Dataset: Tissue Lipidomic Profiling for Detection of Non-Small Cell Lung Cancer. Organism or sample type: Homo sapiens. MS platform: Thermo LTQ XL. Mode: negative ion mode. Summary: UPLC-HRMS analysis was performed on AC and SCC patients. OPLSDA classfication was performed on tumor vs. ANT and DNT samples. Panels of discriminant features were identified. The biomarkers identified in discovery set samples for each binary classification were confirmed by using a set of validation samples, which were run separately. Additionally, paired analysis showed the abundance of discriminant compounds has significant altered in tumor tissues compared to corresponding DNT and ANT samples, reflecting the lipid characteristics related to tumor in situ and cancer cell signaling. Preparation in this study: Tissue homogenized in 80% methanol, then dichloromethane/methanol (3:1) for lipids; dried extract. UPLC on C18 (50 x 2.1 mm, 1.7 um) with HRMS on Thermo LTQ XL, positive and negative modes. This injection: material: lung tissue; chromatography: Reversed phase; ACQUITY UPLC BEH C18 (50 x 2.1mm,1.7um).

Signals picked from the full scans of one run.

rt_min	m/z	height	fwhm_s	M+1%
14.32	1059.7613	3.9e5	13	61
14.32	776.5408	3.6e5	17	-
14.32	788.6398	2.4e5	17	57
14.32	854.6644	2.3e5	12	-
14.32	173.6598	2.0e5	8	-
14.32	738.6612	1.4e5	10	-
14.32	957.7145	1.3e5	9	68
14.32	1109.8158	1.1e5	10	59
14.32	1120.8986	9.8e4	15	-
14.32	798.6369	9.5e4	7	-
14.32	691.6348	9.2e4	9	-
14.32	173.9106	7.9e4	7	-
14.32	1074.7730	7.5e4	18	88
14.32	942.8082	7.1e4	16	-
14.32	764.5967	5.7e4	7	-
14.32	161.9931	5.5e4	35	-
14.32	733.6454	5.4e4	11	-
14.32	648.9130	5.0e4	18	-
14.32	231.9990	5.0e4	28	-
14.32	865.5745	4.6e4	19	-
14.32	248.9724	4.6e4	39	-
14.32	109.0027	4.5e4	43	-
14.32	914.7824	3.5e4	11	-
14.32	170.0446	2.9e4	8	-
14.34	265.1473	1.3e5	18	-
14.34	955.7080	1.0e5	12	71
14.34	161.0091	8.1e4	188	-
14.34	824.6521	7.1e4	8	-
14.34	151.9974	5.6e4	77	-
14.34	147.0014	5.5e4	18	-
14.34	127.9973	4.3e4	37	-
14.34	1188.7515	3.5e4	14	-
14.36	827.6990	6.2e4	12	-
14.38	777.5433	1.7e5	17	-
14.38	713.6283	1.4e5	10	-
14.38	164.9928	1.4e5	141	-
14.38	1162.8469	1.2e5	11	30
14.38	1119.8956	1.2e5	23	-
14.38	1025.7619	8.1e4	13	-
14.38	215.0195	5.8e4	63	-
14.38	119.0064	4.0e4	138	-
14.38	208.0252	3.7e4	53	-
14.42	900.6681	3.0e5	14	76
14.42	723.6681	1.5e5	10	-
14.42	884.7191	1.1e5	8	-
14.42	1149.7909	8.3e4	6	-
14.42	1123.7791	7.2e4	8	66
14.42	1121.9064	6.9e4	25	-
14.42	228.0153	4.7e4	37	-
14.44	126.9034	3.1e5	45	-
14.44	1085.7764	1.2e5	17	75
14.44	160.0138	7.6e4	135	-
14.44	288.0718	6.3e4	40	-
14.44	875.6877	4.8e4	14	-
14.44	666.6378	4.3e4	12	-
14.44	204.9559	4.1e4	47	-
14.46	1050.7671	1.0e5	18	62
14.46	230.0309	4.6e4	40	-
14.46	206.0196	4.0e4	36	-
14.46	234.0147	3.9e4	129	-
14.46	139.9974	3.6e4	10	-
14.48	174.9547	2.7e5	184	-
14.48	1185.8419	1.9e5	11	85
14.48	688.6162	1.1e5	13	59
14.48	936.7413	8.9e4	11	46
14.48	997.7470	4.5e4	8	-
14.48	188.0201	4.3e4	144	-
14.48	587.5401	4.2e4	8	-
14.48	766.5385	4.1e4	11	-
14.48	671.5939	3.1e4	8	-
14.50	764.6324	4.7e5	22	42
14.50	713.6402	2.0e5	9	52
14.50	686.6228	1.9e5	8	-
14.50	136.0137	1.5e5	148	-
14.50	1187.8553	7.9e4	14	53
14.50	740.6754	6.3e4	9	-
14.50	176.9929	6.1e4	131	-
14.50	237.0256	5.0e4	48	-
14.50	1122.9138	4.5e4	12	-
14.53	812.6528	6.4e5	11	59
14.53	838.6683	4.8e5	10	60
14.53	876.7055	2.1e5	11	62
14.53	902.7203	1.9e5	9	50
14.53	698.6212	1.5e5	10	51
14.53	725.6410	1.1e5	11	-
14.53	116.9269	1.1e5	49	-
14.53	1030.7829	1.0e5	16	70
14.53	1076.7873	6.9e4	15	67
14.53	100.9319	4.8e4	39	-
14.53	1124.8345	3.8e4	9	-
14.55	1004.7678	4.0e5	14	60
14.55	776.6367	1.8e5	10	54
14.55	974.7583	7.0e4	14	91
14.55	842.6615	6.9e4	7	67
14.55	611.5400	3.1e4	14	-
14.57	1061.7750	2.0e5	23	79
14.57	954.7514	1.7e5	12	59
14.57	928.7355	6.4e4	14	60
14.57	787.6398	5.0e4	9	-
14.57	926.6657	3.7e4	17	-
14.59	135.0184	4.6e4	37	-
14.59	281.2479	2.5e4	11	-
14.61	985.7464	5.5e5	9	-
14.61	1111.8297	2.5e5	12	78
14.61	980.7677	2.4e5	15	61
14.61	134.0344	4.2e4	48	-
14.61	706.6705	3.6e4	10	-
14.61	194.0195	3.5e4	32	-
14.64	680.6551	3.2e5	8	44
14.64	959.7302	4.8e4	10	-
14.64	126.4298	4.3e4	8	-
14.64	126.4271	3.8e4	9	-
14.64	1079.7483	3.4e4	7	-
14.64	126.5413	3.2e4	8	-
14.64	126.5383	3.2e4	7	-
14.64	112.4177	2.6e4	7	-
14.66	1026.7734	2.7e5	10	69
14.66	918.7152	1.1e5	11	79
14.66	944.7310	1.1e5	10	54
14.66	1063.7875	7.4e4	22	-
14.66	189.0071	6.1e4	75	-
14.66	1100.8264	6.0e4	9	55
14.66	182.8553	3.1e4	24	-
14.68	1015.7909	1.4e5	17	-
14.68	1052.7892	7.1e4	12	67
14.68	223.0274	3.7e4	18	-
14.68	209.0094	3.7e4	63	-
14.68	141.0193	3.2e4	87	-
14.68	1180.7916	3.0e4	20	-
14.70	203.0199	1.0e5	70	-
14.70	1087.7908	5.9e4	25	72
14.70	711.6645	4.9e4	17	-
14.70	847.6835	2.6e4	6	-
14.72	1151.8100	5.9e4	11	-
14.72	826.6692	3.9e4	8	-
14.72	133.0126	3.0e4	13	-
14.72	782.6050	2.7e4	21	-
14.76	134.8931	3.3e5	36	-
14.76	158.9740	2.0e5	74	-
14.76	115.9191	2.0e5	37	-
14.76	790.6529	1.9e5	11	61
14.76	739.6563	1.3e5	9	42
14.76	210.8477	4.4e4	21	-
14.76	163.0247	2.7e4	19	-
14.78	938.7573	2.1e5	11	60
14.78	136.8901	9.9e4	35	-
14.78	1011.8109	5.2e4	8	72
14.78	985.7954	4.1e4	13	-
14.78	1025.7756	3.7e4	15	-
14.78	116.9192	3.6e4	18	-
14.78	194.0095	3.3e4	17	-
14.78	999.7633	3.0e4	6	-
14.78	179.0549	2.7e4	11	-
14.78	159.9742	2.7e4	13	-
14.80	132.8663	4.4e4	33	-
14.80	912.7407	3.8e4	7	-
14.80	1064.7959	3.4e4	26	-
14.80	1114.8427	2.7e4	10	-
14.82	964.7728	1.4e5	15	50
14.82	299.9184	7.1e4	31	-
14.82	256.9544	4.8e4	21	-
14.82	179.8590	3.1e4	18	-
14.82	168.0037	3.0e4	35	-
14.82	225.0118	3.0e4	27	-
14.82	1089.8064	2.8e4	12	72
14.84	180.8582	8.3e4	30	-
14.84	177.8587	6.4e4	26	-
14.84	182.8602	4.1e4	28	-
14.84	206.8496	3.4e4	23	-
14.84	295.0639	3.0e4	5	-
14.86	248.9596	1.4e5	11	-
14.86	178.8577	6.4e4	19	-
14.86	180.9719	5.7e4	39	-
14.86	174.8596	5.5e4	26	-
14.86	176.8577	4.4e4	24	-
14.86	209.8487	4.2e4	24	-
14.86	1184.8826	4.1e4	11	72
14.86	208.8476	3.1e4	21	-
14.86	158.0345	3.1e4	13	-
14.86	195.0239	3.1e4	5	-
14.86	214.8504	2.7e4	14	-
14.88	1192.8878	2.8e5	10	79
14.88	1032.7993	1.8e5	8	72
14.88	212.8485	5.6e4	23	-
14.88	792.6626	3.7e4	14	-
14.88	407.1681	3.4e4	24	-
14.90	725.6840	6.7e4	10	-
14.90	1103.9004	4.5e4	16	62
14.90	1002.7889	3.8e4	11	87
14.90	184.0140	2.7e4	127	-
14.92	982.7835	2.7e5	8	60
14.92	840.6838	2.0e5	10	61
14.92	956.7681	6.1e4	6	52
14.92	1166.8723	4.5e4	17	77
14.92	1043.8179	3.7e4	16	-
14.92	749.6177	2.9e4	14	-
14.94	1039.7932	5.2e5	8	66
14.94	1013.7774	5.1e5	8	65
14.94	1141.8646	5.1e4	11	-
14.96	1008.7993	1.2e5	12	73
14.96	814.6673	4.1e4	8	52
14.96	735.4779	3.8e4	10	77
14.96	1065.8077	2.6e4	11	75
14.98	204.9880	4.1e4	98	-
14.98	710.4706	3.5e4	10	111
15.00	1130.8225	3.3e4	14	113
15.02	723.4775	5.0e5	8	86
15.06	736.4847	4.1e4	17	-
15.06	846.7543	2.5e4	26	-
15.08	1016.8041	2.4e5	16	69
15.08	238.8908	6.4e4	58	-
15.12	966.7885	1.9e5	8	65
15.12	992.8047	5.4e4	12	77
15.12	1013.8267	2.7e4	12	-
15.14	1194.9030	2.9e5	10	77
15.14	940.7723	5.4e4	8	57
15.20	390.8694	3.8e4	58	-
15.22	848.7694	2.6e4	10	-
15.24	724.9868	1.5e5	8	-
15.24	1010.8148	1.4e5	8	65
15.26	1041.8065	7.8e4	12	66
15.28	1044.8350	4.3e4	15	-
15.28	737.4926	3.8e4	18	114
15.32	1152.8946	3.1e4	8	87
15.34	1045.8391	3.0e4	16	-
15.38	1154.9082	6.6e4	10	59
15.38	1180.9251	5.9e4	11	76
15.40	1120.9050	3.3e4	16	-
15.40	138.9692	3.1e4	48	-
15.42	994.8198	6.4e4	10	59
15.44	968.8036	3.9e4	8	67
15.46	1196.9187	7.5e4	11	81
15.46	1117.8641	4.6e4	11	74
15.50	1093.8892	2.9e4	12	-
15.52	204.9992	6.4e4	116	-
15.52	1038.8463	2.8e4	7	52
15.65	265.1474	1.0e5	36	-
15.67	468.1349	1.7e5	31	19
15.67	725.4919	8.5e4	23	82
15.69	187.9406	3.2e5	112	-
15.69	723.4765	1.2e5	13	87
15.69	1121.9237	7.4e4	12	79
15.69	1119.8780	6.3e4	7	84
15.69	470.1511	5.2e4	33	-
15.69	738.5007	3.7e4	13	83
15.69	311.1681	2.5e4	39	-
15.71	231.9307	4.7e5	117	-
15.71	308.0982	8.6e4	17	-
15.71	1095.9097	6.4e4	11	81
15.71	232.9302	5.3e4	65	-
15.71	1093.8634	4.4e4	12	86
15.71	188.9406	3.8e4	59	-
15.71	306.0828	3.2e4	24	-
15.71	229.9363	3.0e4	45	-
15.73	152.0087	6.6e4	65	-
15.73	325.1838	2.8e4	38	-
15.77	136.9977	2.2e5	86	-
15.83	1089.8700	2.7e4	7	87
15.85	1103.8990	2.6e4	34	-
15.87	226.8293	2.8e4	68	-
15.97	139.0055	2.8e5	68	8
15.97	165.0179	6.5e4	45	-
15.97	404.1037	6.2e4	28	-
15.97	132.8986	3.5e4	47	-
15.97	117.9271	3.0e4	65	-
15.99	377.0848	1.7e5	34	16
15.99	288.0719	9.0e4	39	-
15.99	242.9426	4.1e4	26	-
15.99	190.8871	3.8e4	12	-
15.99	183.9987	3.4e4	18	-
15.99	124.0058	3.2e4	13	-
16.01	172.8289	1.5e5	41	12
16.01	214.8504	6.2e4	52	-
16.01	237.0256	5.9e4	47	-
16.01	1123.9362	5.7e4	10	83
16.01	162.8920	5.3e4	25	-
16.01	158.9772	5.0e4	60	-
16.01	184.8574	3.0e4	49	-
16.01	139.9974	2.9e4	46	-
16.03	257.8184	5.8e4	35	-
16.03	956.8647	3.7e4	18	69
16.05	170.8319	3.1e5	42	-
16.05	168.8349	2.0e5	43	-
16.05	177.8587	1.5e5	48	-
16.05	179.8589	8.3e4	48	-
16.05	182.8553	7.2e4	53	-
16.05	206.0196	3.3e4	76	-
16.05	1108.8668	3.2e4	6	74
16.05	223.9836	2.9e4	48	-
16.07	136.0137	1.6e5	95	-
16.07	176.8578	9.4e4	53	-
16.07	211.8494	5.0e4	49	-
16.07	168.0037	3.5e4	46	-
16.07	180.0034	2.8e4	70	-
16.09	195.8097	2.0e5	58	-
16.09	209.8488	1.0e5	54	-
16.09	255.8214	5.4e4	46	-
16.11	214.8453	4.9e4	48	-
16.11	201.8009	4.0e4	35	-
16.13	174.8596	1.4e5	48	-
16.13	199.8039	1.3e5	58	-
16.13	182.8603	8.6e4	50	-
16.13	135.8933	7.9e4	52	-
16.15	134.8931	5.9e5	55	-
16.15	197.8068	2.7e5	57	-
16.15	136.8901	1.9e5	57	-
16.15	178.8577	1.4e5	56	-
16.15	210.8479	1.0e5	49	-
16.15	206.8497	8.1e4	55	-
16.15	174.8277	7.2e4	34	-
16.15	180.8545	4.3e4	58	-
16.15	162.8377	4.2e4	36	-
16.15	179.8555	4.0e4	41	-
16.15	176.8248	3.1e4	41	-
16.17	180.8582	2.0e5	55	-
16.17	212.8485	1.4e5	55	-
16.17	160.8406	4.1e4	25	-
16.17	153.8671	2.9e4	51	-
16.23	135.0297	1.3e5	108	-
16.23	175.0248	3.9e4	76	-
16.23	181.8559	3.0e4	53	-
16.25	162.0295	2.5e4	70	-
16.27	208.8477	6.6e4	46	-
16.27	132.8663	5.6e4	56	-
16.27	134.8634	3.4e4	47	-
16.27	137.8903	2.7e4	46	-
16.27	224.8024	2.6e4	61	-
16.29	150.8881	5.8e4	56	-
16.29	932.8647	2.5e4	14	66
16.33	1136.8977	4.0e4	10	74
16.37	118.8981	3.3e4	59	-
16.39	1086.8828	2.7e4	7	-
16.57	134.8931	3.1e5	17	-
16.64	124.9977	5.7e5	64	-
16.78	213.9098	2.5e4	55	-
16.90	274.9814	5.3e4	91	-
16.94	124.9977	6.4e5	23	-
16.98	133.9981	3.6e5	38	-
17.04	135.0297	1.3e5	15	-
17.20	137.0229	1.1e5	249	-
17.28	135.0297	1.3e5	9	-
17.32	197.8068	1.1e5	6	-
17.32	195.8098	8.1e4	6	-
17.32	199.8039	5.4e4	6	-
17.47	248.9490	3.8e4	15	-
17.49	124.9977	6.2e5	5	-
17.49	135.0297	1.2e5	9	-
